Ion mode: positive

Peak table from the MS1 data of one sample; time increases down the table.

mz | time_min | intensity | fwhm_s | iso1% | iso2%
508.941 | 3.08 | 3.2e1 | 3 | - | -
781.141 | 3.08 | 3.2e1 | 4 | - | -
146.063 | 3.09 | 3.4e1 | 9 | - | -
477.974 | 3.09 | 1.4e2 | 6 | - | -
916.054 | 3.09 | 3.9e1 | 5 | - | -
392.141 | 3.12 | 1.7e2 | 3 | - | -
130.009 | 3.13 | 3.5e1 | 5 | - | -
186.955 | 3.18 | 5.4e1 | 15 | - | -
607.171 | 3.20 | 9.1e1 | 3 | - | -
141.958 | 3.20 | 8.6e1 | 14 | - | -
413.130 | 3.20 | 5.6e1 | 3 | - | -
191.033 | 3.22 | 1.6e2 | 2 | - | -
113.963 | 3.23 | 1.3e2 | 16 | - | -
130.965 | 3.23 | 8.3e1 | 14 | 13 | -
158.960 | 3.26 | 1.6e2 | 16 | 15 | -
102.014 | 3.26 | 4.3e1 | 13 | - | -
131.048 | 3.27 | 3.5e1 | 3 | - | -
128.950 | 3.32 | 6.1e1 | 15 | - | -
438.118 | 3.34 | 5.6e1 | 3 | - | -
306.026 | 3.34 | 3.9e1 | 3 | - | -
1043.143 | 3.34 | 3.6e1 | 4 | - | -
184.114 | 3.35 | 1.6e2 | 3 | - | -
996.091 | 3.35 | 6.0e1 | 2 | - | -
138.125 | 3.35 | 5.7e1 | 3 | - | -
234.097 | 3.35 | 5.0e1 | 4 | - | -
754.081 | 3.35 | 4.7e1 | 2 | - | -
916.138 | 3.35 | 4.4e1 | 3 | - | -
573.156 | 3.35 | 4.1e1 | 3 | - | -
966.130 | 3.35 | 3.1e1 | 2 | - | -
209.055 | 3.36 | 1.1e2 | 3 | - | -
737.210 | 3.36 | 8.6e1 | 3 | - | -
185.119 | 3.36 | 8.3e1 | 3 | - | -
239.046 | 3.36 | 6.9e1 | 4 | - | -
1265.217 | 3.36 | 5.9e1 | 2 | - | -
352.085 | 3.36 | 4.3e1 | 3 | - | -
872.077 | 3.36 | 4.0e1 | 3 | - | -
898.123 | 3.36 | 3.3e1 | 3 | - | -
449.056 | 3.37 | 8.5e1 | 3 | - | -
336.114 | 3.37 | 7.3e1 | 2 | - | -
871.090 | 3.37 | 6.8e1 | 3 | - | -
401.102 | 3.37 | 6.0e1 | 4 | 22 | -
189.047 | 3.37 | 4.6e1 | 4 | - | -
407.062 | 3.37 | 3.7e1 | 4 | - | -
174.034 | 3.37 | 3.4e1 | 3 | - | -
422.019 | 3.37 | 1.7e2 | 4 | 44 | -
393.069 | 3.37 | 9.6e1 | 4 | - | -
665.030 | 3.37 | 3.6e1 | 3 | - | -
404.148 | 3.42 | 8.1e1 | 3 | - | -
225.074 | 3.43 | 1.3e2 | 3 | - | -
440.036 | 3.43 | 1.0e2 | 3 | 30 | -
411.079 | 3.43 | 5.8e1 | 3 | - | -
154.991 | 3.46 | 3.2e1 | 9 | - | -
113.963 | 3.52 | 1.4e2 | 91 | 9 | -
186.954 | 3.52 | 5.7e1 | 14 | - | -
141.957 | 3.53 | 7.6e1 | 21 | - | -
369.113 | 3.53 | 6.6e1 | 4 | - | -
111.979 | 3.54 | 3.4e1 | 20 | - | -
279.130 | 3.57 | 1.6e2 | 2 | - | -
154.989 | 3.57 | 3.3e1 | 6 | - | -
277.163 | 3.62 | 1.5e2 | 3 | 21 | -
369.112 | 3.69 | 1.3e2 | 3 | - | -
125.021 | 3.70 | 4.8e1 | 3 | - | -
111.018 | 3.70 | 4.6e1 | 36 | - | -
128.950 | 3.70 | 7.4e1 | 29 | - | -
130.158 | 3.70 | 3.7e1 | 4 | - | -
353.135 | 3.71 | 5.3e1 | 4 | - | -
372.106 | 3.74 | 5.6e1 | 4 | - | -
489.992 | 3.75 | 1.1e2 | 3 | 32 | -
440.141 | 3.75 | 1.0e2 | 2 | - | -
176.056 | 3.75 | 1.0e2 | 3 | - | -
380.075 | 3.75 | 8.8e1 | 3 | 18 | -
210.061 | 3.75 | 6.3e1 | 3 | - | -
410.033 | 3.75 | 7.7e1 | 3 | - | -
141.959 | 3.82 | 8.1e1 | 7 | - | -
371.219 | 3.82 | 3.2e1 | 3 | - | -
790.267 | 3.83 | 1.7e2 | 3 | 44 | -
827.159 | 3.83 | 1.6e2 | 2 | - | -
387.119 | 3.83 | 1.4e2 | 3 | - | -
607.134 | 3.83 | 1.3e2 | 2 | 56 | -
175.037 | 3.83 | 1.2e2 | 3 | - | -
826.156 | 3.83 | 9.5e1 | 3 | - | -
418.165 | 3.83 | 6.9e1 | 2 | - | -
174.968 | 3.83 | 6.2e1 | 4 | - | -
549.179 | 3.83 | 5.5e1 | 3 | - | -
448.041 | 3.83 | 4.7e1 | 3 | - | -
602.089 | 3.83 | 4.6e1 | 3 | - | -
829.182 | 3.83 | 3.4e1 | 3 | - | -
668.114 | 3.83 | 3.2e1 | 4 | - | -
224.066 | 3.84 | 1.7e2 | 4 | - | -
673.119 | 3.84 | 1.4e2 | 3 | - | -
409.104 | 3.84 | 1.4e2 | 3 | - | -
425.080 | 3.84 | 1.2e2 | 4 | - | -
487.047 | 3.84 | 1.1e2 | 3 | - | -
233.083 | 3.84 | 7.3e1 | 3 | - | -
811.198 | 3.84 | 6.0e1 | 2 | - | -
1059.224 | 3.84 | 5.4e1 | 3 | 68 | -
414.080 | 3.84 | 5.0e1 | 2 | - | -
595.155 | 3.87 | 5.8e1 | 4 | - | -
319.142 | 3.88 | 8.5e1 | 3 | - | -
423.076 | 3.88 | 8.1e1 | 2 | - | -
